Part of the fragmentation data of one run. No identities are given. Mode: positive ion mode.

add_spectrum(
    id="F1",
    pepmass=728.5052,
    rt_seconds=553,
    masses=[87.0489, 99.0860, 101.1004, 108.0904, 115.0804, 117.0960, 133.0898, 157.1265, 175.1369, 177.1162, 197.1185, 233.1760, 331.2107, 389.2542, 447.2910, 505.3392, 506.3441, 563.3798, 621.4131, 668.1127, 668.4498, 673.1183, 673.4410, 673.7726, 679.4648, 725.1274, 726.8011, 728.4986],
    heights=[2, 3, 1, 2, 2, 6, 2, 3, 3, 2, 1, 2, 1, 3, 2, 3, 1, 2, 2, 1, 2, 2, 2, 2, 3, 2, 5, 100]
)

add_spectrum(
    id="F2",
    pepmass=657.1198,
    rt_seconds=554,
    masses=[87.0489, 115.0819, 117.0965, 133.0902, 157.1266, 175.1368, 233.1775, 313.1987, 331.2099, 389.2522, 433.2673, 437.2411, 447.2969, 467.3166, 505.3362, 549.3396, 563.3787, 564.3860, 607.3892, 621.4150, 634.7562, 635.0938, 635.4213, 654.0943, 654.1735, 654.4227, 654.7552, 655.0911],
    heights=[19, 11, 42, 29, 13, 28, 24, 14, 13, 31, 20, 10, 28, 14, 20, 15, 13, 13, 11, 21, 25, 13, 14, 90, 13, 100, 37, 26]
)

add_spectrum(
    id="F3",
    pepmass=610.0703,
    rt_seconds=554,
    masses=[99.0841, 108.0918, 115.0830, 117.0944, 157.1213, 175.1359, 176.1413, 223.0674, 233.1770, 284.8180, 285.0132, 313.2029, 331.2056, 355.0716, 356.0766, 361.2215, 389.2541, 403.2473, 447.2988, 449.2427, 497.3268, 505.3406, 590.7275, 591.0732, 591.3981, 605.1716, 610.0638],
    heights=[6, 4, 3, 5, 3, 8, 3, 2, 3, 3, 4, 3, 5, 5, 4, 3, 4, 2, 4, 2, 2, 3, 3, 5, 4, 2, 100]
)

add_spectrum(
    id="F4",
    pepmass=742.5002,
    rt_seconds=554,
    masses=[87.0496, 99.0851, 115.0792, 117.0949, 157.1072, 157.1267, 175.1372, 177.1156, 233.1794, 380.2508, 389.2507, 438.2860, 447.2964, 496.8324, 563.3740, 599.4386, 600.4364, 621.4186, 679.4600, 682.7888, 683.1279, 683.4633, 687.7935, 688.1129, 688.4385, 688.7888, 739.4680, 740.4936],
    heights=[36, 46, 40, 67, 27, 41, 41, 23, 29, 36, 35, 34, 35, 32, 29, 23, 22, 30, 25, 43, 100, 22, 26, 51, 56, 45, 24, 31]
)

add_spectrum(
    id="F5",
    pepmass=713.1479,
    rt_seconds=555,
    masses=[87.0493, 89.0646, 115.0810, 117.0956, 133.0903, 157.1066, 157.1295, 175.1382, 177.1168, 233.1771, 331.2098, 389.2491, 393.2127, 447.2946, 505.3401, 563.3841, 621.4149, 653.4023, 653.4433, 653.7726, 654.1120, 658.7723, 659.1021, 679.4618, 710.1218, 710.4460, 711.4435, 713.1376],
    heights=[3, 3, 2, 5, 2, 2, 3, 2, 2, 2, 3, 2, 2, 2, 2, 2, 2, 2, 3, 3, 2, 2, 2, 2, 2, 3, 2, 100]
)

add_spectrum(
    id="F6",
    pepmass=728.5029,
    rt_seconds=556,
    masses=[99.0852, 108.0905, 115.0794, 117.0960, 133.0924, 137.1113, 157.1245, 175.1378, 177.1199, 215.1497, 233.1770, 389.2551, 447.2932, 505.3369, 563.3772, 621.4214, 668.1210, 668.4532, 669.1268, 673.4388, 673.7725, 674.0977, 679.4569, 712.8017, 713.1511, 713.4709, 726.7922, 728.4962],
    heights=[4, 5, 2, 10, 3, 2, 4, 5, 2, 3, 3, 4, 3, 3, 2, 3, 3, 7, 2, 4, 5, 3, 2, 3, 2, 2, 8, 100]
)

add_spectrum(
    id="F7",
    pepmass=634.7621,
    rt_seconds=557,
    masses=[87.0494, 99.0803, 108.0897, 115.0800, 117.0951, 133.0899, 175.1386, 186.1262, 233.1747, 351.2320, 371.2420, 389.2476, 409.2650, 418.2532, 433.2365, 447.2941, 448.3016, 451.2497, 476.3025, 505.3377, 621.4149, 631.0693, 631.9077, 632.1646, 632.4124, 632.6533, 633.1455, 634.7547],
    heights=[2, 2, 2, 3, 3, 3, 3, 2, 3, 2, 2, 3, 2, 1, 2, 4, 2, 2, 2, 4, 2, 1, 4, 2, 4, 2, 3, 100]
)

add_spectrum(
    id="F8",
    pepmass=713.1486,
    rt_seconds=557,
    masses=[89.0645, 99.0850, 108.0917, 115.0807, 117.0958, 132.1039, 133.0920, 157.1272, 166.0968, 175.1346, 177.1137, 233.1818, 389.2479, 433.2646, 447.2935, 505.3216, 535.3260, 653.4390, 658.4450, 658.7630, 659.0944, 659.4221, 681.4386, 683.4390, 698.1230, 710.7778, 711.1172, 711.4317],
    heights=[33, 30, 31, 67, 100, 29, 50, 52, 47, 63, 29, 41, 49, 29, 51, 41, 32, 54, 54, 62, 61, 49, 34, 29, 37, 30, 42, 42]
)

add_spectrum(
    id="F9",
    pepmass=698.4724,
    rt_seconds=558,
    masses=[89.0647, 99.0857, 108.0897, 117.0950, 133.0876, 157.1248, 175.1363, 197.1169, 233.1785, 349.1892, 363.2040, 377.2219, 389.2486, 435.2561, 447.2870, 535.3434, 563.3688, 565.3602, 621.4133, 643.4380, 695.4529, 695.7078, 695.7625, 695.9702, 696.2173, 696.4688, 696.7200, 698.4627],
    heights=[2, 3, 2, 4, 3, 2, 2, 2, 2, 1, 1, 1, 1, 2, 3, 2, 2, 1, 2, 2, 4, 2, 3, 7, 10, 8, 5, 100]
)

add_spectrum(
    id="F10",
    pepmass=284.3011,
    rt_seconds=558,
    masses=[83.0907, 84.0845, 98.1001, 266.2875, 284.2970],
    heights=[5, 10, 5, 14, 100]
)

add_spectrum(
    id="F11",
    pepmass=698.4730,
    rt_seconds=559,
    masses=[87.0483, 99.0846, 115.0798, 117.0945, 133.0910, 157.1270, 175.1368, 177.1137, 233.1770, 239.1460, 389.2538, 433.2807, 447.2964, 491.3018, 505.3289, 621.4164, 644.0901, 644.4228, 644.7458, 695.4427, 695.7504, 695.9655, 696.1096, 696.2156, 696.4643, 696.7266],
    heights=[15, 18, 11, 51, 25, 10, 27, 10, 10, 15, 10, 15, 10, 10, 12, 10, 21, 13, 11, 27, 16, 56, 19, 100, 49, 30]
)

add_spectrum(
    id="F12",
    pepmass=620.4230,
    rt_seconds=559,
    masses=[87.0485, 108.0909, 117.0953, 157.1247, 175.1350, 177.1136, 284.8213, 313.1989, 331.9561, 363.2007, 389.2476, 393.9704, 415.9840, 447.2960, 455.9868, 475.9924, 477.9906, 505.3283, 512.3369, 540.0070, 541.0093, 558.0174, 563.3809, 617.4199],
    heights=[15, 14, 23, 16, 17, 10, 14, 11, 11, 13, 16, 14, 13, 30, 19, 19, 35, 19, 9, 100, 15, 32, 22, 17]
)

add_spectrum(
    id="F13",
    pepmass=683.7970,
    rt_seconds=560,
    masses=[87.0476, 89.0655, 99.0843, 108.0900, 115.0796, 117.0942, 133.0884, 144.0808, 157.1283, 175.1369, 177.1166, 389.2523, 419.2672, 447.2946, 563.3778, 567.3253, 623.3912, 628.7618, 629.0986, 629.4109, 669.1270, 680.4621, 680.7776, 681.0962, 681.4336, 681.7108, 681.7649, 683.7868],
    heights=[3, 3, 3, 1, 1, 3, 5, 2, 2, 4, 3, 2, 2, 3, 2, 2, 2, 3, 3, 2, 1, 3, 2, 2, 3, 2, 2, 100]
)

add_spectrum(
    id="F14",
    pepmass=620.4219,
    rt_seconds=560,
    masses=[81.0366, 87.0493, 115.0795, 117.0946, 175.1341, 184.8917, 233.1806, 331.2183, 371.2424, 389.2570, 393.9767, 396.2456, 413.9741, 415.9816, 433.2483, 447.2940, 455.9903, 475.9966, 477.9873, 496.3408, 537.3214, 540.0086, 558.0164, 563.3804, 617.3926, 617.4608, 620.4129],
    heights=[2, 3, 4, 5, 3, 2, 2, 2, 2, 5, 3, 3, 2, 2, 2, 3, 3, 5, 6, 3, 2, 20, 6, 3, 2, 2, 100]
)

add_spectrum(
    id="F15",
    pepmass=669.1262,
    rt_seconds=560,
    masses=[87.0501, 89.0642, 99.0851, 115.0799, 117.0950, 133.0912, 157.1275, 175.1348, 177.1161, 377.2142, 389.2535, 447.2651, 447.2919, 476.2892, 505.2985, 563.3776, 666.0841, 666.4257, 666.4952, 666.7030, 666.7610],
    heights=[51, 41, 48, 65, 100, 82, 72, 59, 29, 41, 35, 40, 43, 30, 35, 54, 48, 71, 34, 29, 67]
)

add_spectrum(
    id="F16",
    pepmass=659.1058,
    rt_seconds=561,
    masses=[87.0490, 89.0649, 99.0861, 115.0798, 117.0961, 133.0889, 144.0829, 157.1264, 175.1357, 177.1167, 197.1184, 233.1779, 313.2050, 347.2003, 389.2555, 409.2659, 410.2667, 425.2570, 439.2881, 447.2957, 454.2785, 505.3353, 605.4084, 653.3700, 655.9291, 657.4197],
    heights=[55, 38, 58, 34, 72, 57, 25, 38, 53, 43, 27, 30, 38, 35, 51, 26, 30, 38, 37, 48, 31, 40, 46, 26, 29, 100]
)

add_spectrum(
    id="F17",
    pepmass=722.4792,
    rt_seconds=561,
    masses=[87.0488, 99.0853, 108.0894, 115.0802, 117.0959, 132.1072, 133.0914, 144.0801, 157.1267, 175.1358, 233.1786, 313.2014, 389.2559, 448.3105, 449.2815, 621.4197, 668.0983, 668.7767, 669.1161, 669.4409, 669.7893, 698.1186, 698.4568, 698.7974, 699.1317, 718.7379, 719.4512, 722.4687],
    heights=[4, 4, 4, 3, 12, 3, 4, 2, 6, 7, 4, 4, 4, 2, 3, 3, 4, 11, 14, 10, 5, 4, 5, 5, 3, 4, 3, 100]
)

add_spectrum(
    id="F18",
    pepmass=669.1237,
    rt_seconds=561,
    masses=[81.0357, 87.0498, 89.0647, 99.0869, 115.0809, 117.0949, 133.0905, 157.1262, 175.1367, 177.1141, 233.1811, 284.8173, 389.2496, 393.2025, 424.1710, 447.2975, 449.2762, 505.3252, 545.3703, 553.3247, 563.3794, 595.3741, 637.4091, 651.4333, 666.0853, 666.2128, 666.4309, 666.7548],
    heights=[19, 56, 29, 27, 39, 100, 62, 54, 44, 20, 37, 20, 36, 20, 20, 30, 18, 27, 25, 23, 19, 22, 20, 24, 52, 24, 33, 23]
)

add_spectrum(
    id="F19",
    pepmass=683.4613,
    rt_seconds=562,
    masses=[87.0496, 89.0631, 117.0953, 133.0901, 157.1267, 175.1376, 177.1179, 186.1239, 233.1791, 282.2867, 389.2544, 417.2676, 433.2742, 447.2865, 460.2968, 481.2645, 505.3332, 563.3742, 621.4155, 628.7637, 629.0983, 629.4274, 629.7385, 654.1057, 681.1094, 681.4474, 681.7429, 683.4545],
    heights=[3, 2, 6, 4, 3, 4, 3, 2, 3, 2, 3, 2, 1, 2, 2, 2, 2, 2, 1, 2, 5, 2, 2, 1, 2, 2, 2, 100]
)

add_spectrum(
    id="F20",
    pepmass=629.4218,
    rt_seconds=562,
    masses=[81.0369, 87.0486, 89.0655, 99.0844, 103.0414, 117.0943, 133.0908, 157.1284, 166.1304, 175.1348, 233.1772, 291.2166, 331.2084, 355.0761, 371.2403, 389.2556, 409.2620, 447.2988, 505.3318, 605.7335, 609.3701, 610.0599, 610.4110, 621.4236, 626.4332, 627.3818, 627.4246, 627.9036],
    heights=[27, 57, 54, 54, 31, 100, 47, 41, 28, 93, 41, 32, 32, 45, 25, 59, 30, 66, 62, 37, 26, 26, 30, 40, 46, 29, 28, 27]
)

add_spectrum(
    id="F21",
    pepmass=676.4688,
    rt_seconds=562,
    masses=[89.0642, 99.0854, 115.0811, 117.0958, 133.0901, 157.1271, 175.1367, 177.1156, 233.1787, 255.1613, 389.2528, 433.2653, 447.2979, 462.2867, 491.2953, 505.3368, 563.3757, 620.4151, 654.0916, 654.4341, 669.3976, 673.0818, 673.4369, 673.7689, 673.9439, 674.1032, 674.4449, 674.7798],
    heights=[26, 13, 17, 38, 23, 19, 31, 11, 23, 11, 14, 13, 11, 17, 12, 18, 14, 11, 18, 23, 13, 17, 100, 81, 13, 77, 55, 14]
)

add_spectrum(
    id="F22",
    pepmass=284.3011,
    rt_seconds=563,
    masses=[69.0756, 70.0724, 71.0907, 83.0920, 84.0859, 85.0909, 95.0876, 97.1062, 98.1004, 210.8839, 252.2731, 266.2865, 267.2918, 284.2988],
    heights=[4, 6, 2, 6, 19, 2, 2, 4, 3, 2, 2, 14, 2, 100]
)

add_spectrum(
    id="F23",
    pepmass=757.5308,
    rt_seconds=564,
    masses=[89.0636, 99.0844, 115.0777, 117.0953, 133.0903, 157.1267, 175.1355, 186.1282, 233.1788, 313.2033, 389.2513, 404.2390, 447.2953, 505.3363, 506.3508, 563.3778, 621.4139, 679.4584, 698.1223, 698.4650, 698.7942, 702.4677, 737.5046, 754.4814, 754.7524, 755.0141, 755.4756, 757.5204],
    heights=[1, 2, 1, 4, 2, 2, 3, 2, 1, 1, 2, 1, 3, 2, 1, 2, 2, 1, 1, 3, 1, 1, 1, 2, 1, 1, 1, 100]
)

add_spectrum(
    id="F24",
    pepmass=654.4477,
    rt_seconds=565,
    masses=[81.0365, 87.0489, 97.0681, 99.0844, 108.0910, 115.0802, 117.0950, 133.0912, 144.0808, 157.1093, 157.1247, 175.1370, 233.1759, 371.2357, 389.2533, 393.2065, 409.2793, 447.2977, 451.2548, 505.3377, 563.3723, 567.3323, 603.4096, 625.3768, 639.3929, 651.4210],
    heights=[25, 51, 27, 37, 28, 33, 100, 56, 26, 41, 41, 50, 31, 29, 52, 30, 34, 45, 27, 55, 31, 37, 25, 31, 25, 37]
)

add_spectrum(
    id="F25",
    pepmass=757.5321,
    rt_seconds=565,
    masses=[99.0857, 115.0773, 117.0951, 133.0897, 157.1075, 157.1258, 175.1375, 186.1302, 233.1812, 389.2558, 447.2916, 467.3132, 505.3317, 563.3723, 621.4186, 679.4639, 698.4472, 702.1317, 702.4737, 702.7979, 732.1509, 732.4848, 754.4974, 754.7549, 755.0051, 755.1241, 755.4643, 755.7977],
    heights=[37, 27, 100, 33, 38, 39, 60, 31, 40, 82, 54, 44, 50, 48, 56, 27, 34, 44, 27, 28, 28, 35, 68, 38, 51, 26, 44, 31]
)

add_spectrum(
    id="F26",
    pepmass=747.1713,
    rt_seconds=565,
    masses=[87.0489, 99.0859, 115.0802, 117.0955, 157.1108, 157.1262, 175.1367, 177.1159, 233.1745, 313.1994, 331.2116, 389.2543, 447.2953, 505.3364, 563.3799, 564.3768, 621.4149, 679.4628, 687.4652, 687.7936, 692.7859, 693.1210, 737.5021, 738.5039, 743.4940, 744.8464, 745.1803, 745.5141],
    heights=[6, 7, 9, 23, 6, 10, 17, 7, 6, 9, 6, 17, 21, 15, 14, 6, 14, 14, 7, 8, 8, 8, 9, 6, 6, 82, 100, 78]
)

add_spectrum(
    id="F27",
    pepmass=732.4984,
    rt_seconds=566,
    masses=[87.0496, 89.0638, 99.0856, 108.0900, 115.0799, 117.0948, 137.1089, 148.0072, 157.1278, 175.1362, 177.1183, 233.1790, 282.2813, 447.2903, 505.3324, 554.5156, 563.3768, 572.5294, 672.7847, 673.1219, 678.1129, 678.4468, 678.7783, 679.4651, 729.0037, 729.4717, 730.1386, 730.7769],
    heights=[22, 28, 40, 39, 31, 100, 22, 31, 51, 62, 23, 35, 23, 24, 22, 62, 22, 34, 37, 22, 33, 30, 25, 38, 33, 33, 20, 21]
)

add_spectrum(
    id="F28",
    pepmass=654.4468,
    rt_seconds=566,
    masses=[81.0374, 87.0483, 89.0644, 99.0847, 115.0796, 117.0943, 133.0893, 175.1362, 177.1172, 233.1779, 273.1661, 331.2088, 349.1869, 389.2511, 433.2402, 447.2937, 505.3293, 509.2915, 563.3718, 621.4156, 625.3752, 639.4284],
    heights=[51, 46, 60, 47, 86, 94, 53, 100, 43, 33, 35, 39, 39, 78, 40, 99, 68, 51, 51, 44, 35, 44]
)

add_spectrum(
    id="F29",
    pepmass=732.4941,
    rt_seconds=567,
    masses=[87.0486, 115.0798, 117.0952, 133.0889, 137.1116, 148.0071, 157.1274, 175.1367, 177.1141, 233.1782, 291.2143, 447.2894, 502.2588, 505.3371, 554.5129, 563.3762, 621.4180, 673.1236, 677.4614, 678.0977, 678.4523, 717.8047, 728.9850, 729.2379, 729.4905, 729.8022, 730.1319, 732.4845],
    heights=[2, 4, 8, 2, 2, 2, 3, 5, 2, 3, 2, 2, 2, 2, 2, 3, 2, 2, 2, 2, 3, 2, 2, 2, 5, 2, 2, 100]
)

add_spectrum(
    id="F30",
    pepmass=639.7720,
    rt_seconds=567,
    masses=[87.0495, 99.0850, 108.0915, 115.0793, 117.0946, 133.0921, 157.1245, 175.1378, 177.1141, 233.1772, 313.2011, 349.1874, 380.2530, 389.2523, 407.2243, 447.2945, 465.2674, 505.3402, 563.3779, 621.4225, 636.1674, 636.4095, 636.9316, 637.2026, 637.4253, 637.6798, 637.9316, 638.1804],
    heights=[19, 15, 17, 33, 51, 20, 22, 38, 17, 19, 19, 20, 19, 35, 13, 33, 18, 13, 18, 20, 14, 14, 25, 19, 71, 100, 69, 42]
)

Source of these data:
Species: Mus musculus
Mass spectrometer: impact
Preparation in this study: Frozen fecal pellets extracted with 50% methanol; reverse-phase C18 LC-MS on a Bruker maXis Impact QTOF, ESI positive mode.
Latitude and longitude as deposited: 32.84 N, 117.26 W
Method: LC-MS C18 positive ESI, maXis Impact
Material: feces
Infection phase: pre
Health: Chagas disease (infected)
Extract: 50% methanol
Time: day 0 post-infection
Treatment: Trypanosoma cruzi infection (CL+Luc)
